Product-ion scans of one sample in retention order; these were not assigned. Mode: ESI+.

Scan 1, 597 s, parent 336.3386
ions = {157.0530: 100, 83.0882: 90, 89.0615: 90, 81.0714: 70, 55.0570: 55, 57.0700: 55, 109.1061: 55, 184.9682: 55, 95.0846: 35, 97.1069: 35, 100.0370: 35, 101.0982: 35, 104.0115: 35, 104.8934: 35}

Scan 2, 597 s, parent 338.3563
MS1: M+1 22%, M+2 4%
ions = {97.1042: 100, 69.0712: 80, 83.0895: 76, 57.0721: 52, 71.0876: 49, 111.1176: 41, 81.0714: 38, 114.0942: 38, 135.1190: 32, 95.0873: 31, 67.0561: 30, 55.0560: 29, 109.1061: 28, 149.1400: 23}

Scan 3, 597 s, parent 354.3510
ions = {285.9131: 100, 62.9281: 31, 341.9297: 29, 162.0607: 23, 340.9326: 23, 313.9239: 14, 57.0710: 9, 59.0629: 9, 69.0724: 9, 83.0869: 9, 86.0242: 9, 95.0873: 9, 97.1042: 9, 101.0629: 9}

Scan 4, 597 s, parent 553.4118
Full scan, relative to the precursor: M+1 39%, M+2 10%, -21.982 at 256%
ions = {553.4038: 100, 313.1897: 75, 65.9844: 10, 95.0832: 10, 245.8306: 10, 252.9479: 10, 258.1623: 10, 298.9282: 10, 303.2493: 10, 323.2778: 10, 392.1801: 10, 420.4071: 10, 438.7510: 10, 519.0391: 10}

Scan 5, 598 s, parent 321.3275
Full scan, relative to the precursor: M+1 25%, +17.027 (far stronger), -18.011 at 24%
ions = {149.0249: 100, 42.9390: 40, 67.0549: 40, 69.0712: 40, 74.0179: 40, 87.9733: 40, 111.1204: 40, 137.1390: 40, 259.7656: 40, 279.1758: 40, 281.8591: 40, 286.2005: 40, 292.7112: 40, 304.1259: 40}

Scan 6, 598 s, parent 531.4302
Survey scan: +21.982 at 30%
ions = {105.0013: 100, 345.2222: 26, 71.0876: 22, 99.1184: 18, 123.0151: 17, 73.0321: 16, 57.0721: 15, 85.1037: 15, 97.1027: 9, 111.1175: 9, 113.1354: 7, 531.4258: 7, 169.1990: 5, 273.2015: 5}

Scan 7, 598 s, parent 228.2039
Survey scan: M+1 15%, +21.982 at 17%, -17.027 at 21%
ions = {95.0886: 100, 67.0573: 28, 55.0560: 22, 81.0752: 18, 109.1089: 18, 83.0894: 13, 41.0395: 9, 45.0351: 9, 69.0735: 9, 85.0687: 9, 91.0567: 9, 93.0739: 9, 105.0747: 9, 107.0867: 9}

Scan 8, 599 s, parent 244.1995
ions = {55.0549: 100, 83.0868: 100, 93.0712: 75, 95.0859: 75, 69.0735: 50, 71.0497: 50, 76.9259: 50, 81.0752: 50, 84.0478: 50, 97.0667: 50, 107.0925: 50, 120.0621: 50, 121.1038: 50, 135.1271: 50}

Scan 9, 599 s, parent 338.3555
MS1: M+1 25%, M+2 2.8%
ions = {69.0712: 100, 83.0868: 94, 97.1041: 76, 57.0710: 69, 55.0549: 47, 95.0872: 47, 111.1175: 41, 71.0876: 36, 81.0726: 32, 85.1024: 32, 100.0763: 28, 114.0941: 27, 135.1205: 27, 121.1038: 27}

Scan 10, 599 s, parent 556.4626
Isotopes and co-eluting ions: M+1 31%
ions = {83.0920: 100, 85.1063: 100, 97.1027: 100, 111.1204: 100, 148.0503: 100, 460.8863: 100, 549.1732: 100, 556.4691: 100, 149.1347: 50, 150.0061: 50, 154.1813: 50, 157.0335: 50, 159.9670: 50, 162.1358: 50}

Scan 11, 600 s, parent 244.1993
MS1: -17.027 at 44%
ions = {67.0562: 100, 81.0715: 100, 107.0883: 100, 121.1040: 100, 43.0561: 66, 44.9061: 66, 57.0722: 66, 69.0748: 66, 79.0583: 66, 84.1124: 66, 93.0714: 66, 95.0901: 66, 97.0710: 66, 112.0574: 66}

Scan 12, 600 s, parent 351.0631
ions = {333.1746: 100, 69.0736: 34, 101.0687: 34, 105.0706: 34, 110.0787: 34, 145.9309: 34, 153.0076: 34, 171.9986: 34, 173.1432: 34, 176.9661: 34, 227.9691: 34, 228.1388: 34, 241.7931: 34, 259.1118: 34}

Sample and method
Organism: Homo sapiens
Instrument: ABI Sciex 6600 TripleTOF
Genotype: YEATS4 knockdown
Material: breast cancer cells
Strain: MCF-7
Sample: sample source: MCF-7 cell
Data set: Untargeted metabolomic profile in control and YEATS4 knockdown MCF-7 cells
